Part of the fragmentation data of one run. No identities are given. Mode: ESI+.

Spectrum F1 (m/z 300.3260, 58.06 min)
Very strong, >50%: m/z 66.9431; 69.0731; 69.9320; 71.0590; 84.9650; 85.9801; 111.0400; 113.0331; 133.1651; 149.1730; 229.1920; 230.0060; 272.1781; 281.8950
Strong, 20-50%: m/z 54.9900; 95.0940; 97.0131; 123.1101

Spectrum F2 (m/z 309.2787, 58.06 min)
Very strong, >50%: m/z 58.9201
Medium, 5-20%: m/z 117.1150; 123.1320
Weak, <5%: m/z 98.9690; 109.1310; 291.1240

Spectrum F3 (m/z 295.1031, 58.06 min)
Very strong, >50%: m/z 226.9671; 227.9621
Strong, 20-50%: m/z 54.9050; 56.9820; 69.0780; 72.9191; 73.9690; 91.0060; 99.0541; 225.8851; 226.2580; 283.7880
Medium, 5-20%: m/z 66.9010; 83.1130; 85.0580; 87.9681; 93.1091; 203.0211

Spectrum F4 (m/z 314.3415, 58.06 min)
Very strong, >50%: m/z 54.9221; 90.9960; 92.1080; 225.0630
Strong, 20-50%: m/z 81.0400; 148.9870; 150.0370
Medium, 5-20%: m/z 99.0760; 225.9180
Weak, <5%: m/z 56.9800; 79.0140; 153.0000

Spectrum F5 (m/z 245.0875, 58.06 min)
Very strong, >50%: m/z 144.9760; 160.9760; 162.9321
Strong, 20-50%: m/z 216.9030; 221.9850
Medium, 5-20%: m/z 54.9800; 83.0510; 84.0860; 86.0021; 99.0871; 114.0370; 133.0970; 146.9800; 170.9780; 178.9280; 204.0620; 214.9890; 219.0721

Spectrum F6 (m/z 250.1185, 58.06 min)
Very strong, >50%: m/z 81.0900; 100.9720; 194.0400; 232.0950
Strong, 20-50%: m/z 55.9270; 56.8930; 79.0731; 88.0821; 95.0550; 99.0291; 104.9310; 137.0660; 138.0730; 161.8460; 165.8540; 205.9310; 221.9150; 227.1721

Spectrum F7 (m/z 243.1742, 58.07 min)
Very strong, >50%: m/z 56.9671; 112.9450
Strong, 20-50%: m/z 69.0020; 81.0291; 95.0220; 102.1410; 105.0991; 109.1001; 117.0200; 141.0611; 142.1120; 149.0030; 158.9760; 173.0280; 197.0411; 201.0041; 215.1030; 225.0310

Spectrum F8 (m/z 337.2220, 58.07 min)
Very strong, >50%: m/z 337.2220
Medium, 5-20%: m/z 58.8930; 94.9830; 97.0671; 120.1060; 122.9550; 138.9070; 175.1621; 189.1831; 201.0680; 220.9471; 226.9491; 231.1101; 248.9201; 277.1011; 302.1071; 309.0430; 319.1820

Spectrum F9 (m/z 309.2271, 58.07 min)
Very strong, >50%: m/z 221.0611; 239.0370
Strong, 20-50%: m/z 73.0150; 225.0160
Medium, 5-20%: m/z 56.9221; 90.9830; 226.9951
Weak, <5%: m/z 85.0830

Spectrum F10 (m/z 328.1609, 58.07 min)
Very strong, >50%: m/z 221.0600; 239.0950
Strong, 20-50%: m/z 99.0150; 224.9890
Medium, 5-20%: m/z 56.9580; 70.9950; 91.0470; 227.0240; 232.9620
Weak, <5%: m/z 152.9630; 171.0060; 176.0850; 228.9640; 234.1240; 251.9011

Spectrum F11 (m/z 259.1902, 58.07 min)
Very strong, >50%: m/z 158.8710; 259.1870
Strong, 20-50%: m/z 54.9380; 56.9820; 99.0750; 101.1120; 111.0591; 122.9770; 129.0670; 161.0940; 174.9010; 213.1140; 215.0240; 217.0010; 231.1910; 241.0030
Medium, 5-20%: m/z 73.0021; 109.0090

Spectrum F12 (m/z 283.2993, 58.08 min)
Very strong, >50%: m/z 142.0410
Strong, 20-50%: m/z 88.1070
Medium, 5-20%: m/z 54.9611

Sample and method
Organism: Homo sapiens
MS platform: Orbitrap Eclipse
Run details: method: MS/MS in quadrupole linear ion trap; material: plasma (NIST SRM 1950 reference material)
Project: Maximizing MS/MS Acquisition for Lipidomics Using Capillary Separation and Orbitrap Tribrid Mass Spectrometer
